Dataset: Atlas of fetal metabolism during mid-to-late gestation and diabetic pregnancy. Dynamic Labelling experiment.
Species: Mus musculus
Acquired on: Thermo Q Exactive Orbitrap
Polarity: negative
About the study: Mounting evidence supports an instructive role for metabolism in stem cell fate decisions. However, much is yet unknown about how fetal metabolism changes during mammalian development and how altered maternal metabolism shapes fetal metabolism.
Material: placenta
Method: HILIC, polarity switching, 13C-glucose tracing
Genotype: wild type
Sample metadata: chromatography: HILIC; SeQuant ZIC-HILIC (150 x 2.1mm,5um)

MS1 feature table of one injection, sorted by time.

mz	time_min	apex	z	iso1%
132.065	7.89	2.3e4	-	-
602.673	7.89	1.9e4	-	-
312.171	7.89	1.7e4	-	-
269.248	7.89	1.7e4	-	-
73.028	7.94	1.6e5	-	-
360.983	7.94	1.6e5	-	-
345.009	7.94	8.0e4	-	-
382.817	7.94	4.9e4	-	-
154.974	7.94	4.8e4	-	-
216.134	7.94	4.5e4	-	-
426.160	7.94	4.1e4	-	-
337.054	7.94	3.8e4	-	-
313.043	7.94	3.3e4	-	-
280.022	7.94	3.1e4	-	-
120.028	7.94	3.0e4	-	-
382.965	7.94	3.0e4	-	-
294.049	7.94	2.4e4	-	-
74.031	7.94	2.1e4	-	-
504.755	7.94	1.4e4	-	-
232.009	8.00	1.5e5	-	-
120.979	8.00	1.3e5	-	-
113.023	8.00	1.2e5	-	-
192.017	8.00	1.1e5	-	-
154.946	8.00	9.1e4	-	-
681.984	8.00	6.6e4	-	-
244.905	8.00	5.9e4	-	-
326.851	8.00	5.7e4	-	-
287.976	8.00	4.9e4	-	-
130.061	8.00	4.8e4	-	-
325.932	8.00	3.8e4	-	-
455.153	8.00	3.0e4	-	-
448.788	8.00	2.3e4	-	-
310.876	8.00	1.8e4	-	-
305.543	8.06	1.2e5	-	-
172.957	8.06	1.2e5	-	-
221.065	8.06	1.2e5	-	-
427.041	8.06	1.0e5	-	-
666.010	8.06	9.8e4	-	-
611.089	8.06	8.2e4	-	-
651.094	8.06	7.3e4	-	-
